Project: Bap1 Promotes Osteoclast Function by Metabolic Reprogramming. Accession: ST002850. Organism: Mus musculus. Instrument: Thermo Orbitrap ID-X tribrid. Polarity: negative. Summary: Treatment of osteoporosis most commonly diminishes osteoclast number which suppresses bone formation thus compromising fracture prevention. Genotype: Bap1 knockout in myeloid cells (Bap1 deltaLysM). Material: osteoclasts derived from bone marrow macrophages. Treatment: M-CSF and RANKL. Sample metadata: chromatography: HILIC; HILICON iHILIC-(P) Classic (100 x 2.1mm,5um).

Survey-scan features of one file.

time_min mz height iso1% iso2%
12.61 121.041 1.7e4 - -
12.65 94.993 1.1e4 - -
12.65 270.943 1.6e3 - -
12.65 124.007 1.2e3 - -
12.65 156.030 1.2e3 - -
12.68 96.970 1.4e4 - -
12.68 115.051 1.1e4 - -
12.68 114.936 4.7e3 - -
12.68 78.959 3.0e3 - -
12.68 317.860 1.2e3 - -
12.68 127.076 1.2e3 - -
12.71 155.002 1.4e4 - -
12.71 96.977 5.8e3 - -
12.71 118.041 3.0e3 - -
12.71 340.916 1.3e3 - -
12.71 248.974 1.3e3 - -
12.71 271.228 1.2e3 - -
12.71 268.925 1.1e3 - -
12.74 112.052 2.2e4 - -
12.74 116.928 1.0e4 - -
12.74 135.045 9.7e3 - -
12.74 238.892 2.4e3 - -
12.74 324.885 2.0e3 - -
12.74 232.925 1.6e3 - -
12.74 138.988 1.5e3 - -
12.74 199.956 1.3e3 - -
12.74 243.124 1.2e3 - -
12.77 93.009 3.4e4 - -
12.77 134.047 1.8e4 - -
12.77 123.902 1.3e4 - -
12.77 97.041 1.1e4 - -
12.77 111.020 8.7e3 - -
12.77 93.019 4.5e3 - -
12.77 130.931 1.3e3 - -
12.81 116.960 1.3e4 - -
12.81 82.041 9.6e3 - -
12.81 298.906 1.8e3 - -
12.81 364.877 1.4e3 - -
12.84 112.052 2.0e4 - -
12.84 147.030 2.5e3 - -
12.87 93.010 3.0e4 - -
12.87 123.902 1.2e4 - -
12.87 494.844 1.5e3 - -
12.90 101.024 1.7e4 - -
12.90 166.054 1.2e4 - -
12.90 116.929 8.4e3 - -
12.90 114.936 5.0e3 - -
12.90 174.961 3.1e3 - -
12.90 91.024 1.9e3 - -
12.90 334.895 1.7e3 - -
12.93 155.002 1.2e4 - -
12.93 124.040 7.9e3 - -
12.93 159.031 1.6e3 - -
12.97 116.960 9.4e3 - -
13.00 116.035 1.3e4 - -
13.00 212.835 1.9e3 - -
13.00 136.048 1.4e3 - -
13.00 166.062 1.2e3 - -
13.03 130.087 1.8e4 - -
13.03 123.902 1.4e4 - -
13.03 78.959 3.8e3 - -
13.03 154.942 1.4e3 - -
13.03 181.062 1.2e3 - -
13.03 171.031 1.2e3 - -
13.06 93.019 4.2e3 - -
13.06 218.921 2.9e3 - -
13.06 133.052 1.9e3 - -
13.06 158.036 1.4e3 - -
13.10 147.030 2.5e3 - -
13.10 165.041 1.1e3 - -
13.13 114.936 5.1e3 - -
13.16 115.051 1.2e4 - -
13.16 96.977 4.8e3 - -
13.16 194.869 1.9e3 - -
13.19 89.024 3.3e4 - -
13.19 97.041 9.0e3 - -
13.19 122.044 1.6e3 - -
13.22 236.931 4.4e3 - -
13.22 167.046 1.4e3 - -
13.22 141.056 1.2e3 - -
13.22 123.020 1.2e3 - -
13.26 93.001 2.5e4 4 -
13.26 130.087 1.9e4 - -
13.26 91.030 1.3e4 - -
13.26 82.041 1.2e4 - -
13.26 86.025 5.5e3 - -
13.26 178.062 1.3e3 - -
13.29 88.040 2.5e4 - -
13.29 121.041 1.7e4 - -
13.29 96.970 1.2e4 - -
13.35 99.020 2.6e4 4 -
13.35 214.833 2.3e3 - -
13.35 152.035 1.4e3 - -
13.35 150.067 1.1e3 - -
13.39 112.052 2.1e4 6 -
13.39 166.054 1.2e4 - -
13.39 126.905 8.6e3 - -
13.39 592.830 2.1e3 - -
13.39 196.867 1.9e3 - -
13.39 172.063 1.8e3 - -
13.39 438.849 1.8e3 - -
13.42 91.040 1.3e4 - -
13.42 82.041 9.8e3 - -
13.42 94.013 1.8e3 - -
13.45 134.047 1.8e4 - -
13.45 141.021 3.3e3 - -
13.45 147.030 2.2e3 - -
13.45 87.004 1.9e3 - -
13.45 163.051 1.2e3 - -
13.48 96.977 5.2e3 - -
13.48 127.897 2.6e3 - -
13.48 418.843 1.6e3 - -
13.48 203.834 1.3e3 - -
13.48 133.014 1.2e3 - -
13.51 148.040 9.6e3 - -
13.51 113.036 9.2e3 - -
13.55 167.058 1.1e3 - -
13.58 112.052 2.2e4 - -
13.58 93.019 4.6e3 - -
13.58 156.941 1.5e3 - -
13.61 123.902 1.5e4 - -
13.61 116.035 1.4e4 - -
13.61 194.906 1.2e4 - -
13.61 126.905 7.4e3 - -
13.61 173.496 4.2e3 - -
13.61 182.989 1.4e3 - -
13.64 115.051 1.0e4 - -
13.64 90.010 6.5e3 - -
13.64 73.029 5.9e3 - -
13.64 107.934 3.9e3 - -
13.64 88.988 2.6e3 - -
13.68 248.973 1.3e3 - -
13.74 114.936 3.9e3 - -
13.77 174.961 3.6e3 - -
13.77 156.950 3.3e3 - -
13.77 91.024 3.2e3 - -
13.77 255.241 1.3e3 - -
13.80 116.928 1.1e4 - -
13.80 97.041 8.7e3 - -
13.80 96.977 5.0e3 - -
13.80 78.959 3.3e3 - -
13.84 112.052 2.0e4 - -
13.84 173.497 4.0e3 - -
13.84 174.963 2.0e3 - -
13.84 306.077 1.8e3 - -
13.84 184.062 1.5e3 - -
13.84 147.056 1.3e3 - -
13.87 101.025 1.5e4 - -
13.87 91.040 1.4e4 - -
13.87 91.030 1.4e4 - -
13.87 135.045 1.1e4 - -
13.87 174.952 2.4e3 - -
13.87 151.061 2.3e3 - -
13.87 636.794 1.4e3 - -
13.87 280.236 1.2e3 - -
13.90 121.041 1.6e4 - -
13.90 116.929 1.2e4 - -
13.90 96.960 5.0e3 - -
13.90 548.867 3.3e3 - -
13.90 280.921 2.8e3 - -
13.90 570.848 2.7e3 - -
13.90 174.041 1.6e3 - -
13.94 614.812 1.6e3 - -
13.94 492.850 1.2e3 - -
13.94 128.046 1.1e3 - -
13.97 93.019 4.4e3 - -
13.97 78.959 3.0e3 - -
14.03 116.035 1.4e4 - -
14.07 99.020 2.0e4 - -
14.07 101.024 1.9e4 - -
14.07 93.019 4.0e3 - -
14.07 494.845 1.2e3 - -
14.10 88.004 7.9e3 - -
14.10 147.030 2.7e3 - -
14.10 278.930 1.3e3 - -
14.10 161.036 1.1e3 - -
14.13 216.925 2.4e4 - -
14.13 96.970 1.3e4 - -
14.13 312.913 2.7e3 - -
14.13 145.041 1.6e3 - -
14.16 82.041 1.0e4 - -
14.20 130.087 1.8e4 - -
14.20 155.002 1.4e4 - -
14.20 96.977 4.8e3 - -
14.20 78.959 2.6e3 - -
14.20 372.890 1.5e3 - -
14.20 272.925 1.1e3 - -
14.20 185.155 1.1e3 - -
14.23 91.040 1.6e4 - -
14.23 90.971 7.0e3 - -
14.23 256.960 3.1e3 - -
14.23 683.267 1.9e3 - -
14.23 99.009 1.6e3 - -
14.23 298.928 1.3e3 - -
14.23 276.947 1.2e3 - -
14.26 128.035 3.1e4 - -
14.26 144.975 1.9e4 - -
14.26 130.051 7.3e3 - -
14.26 256.918 2.7e3 - -
14.26 156.950 2.1e3 - -
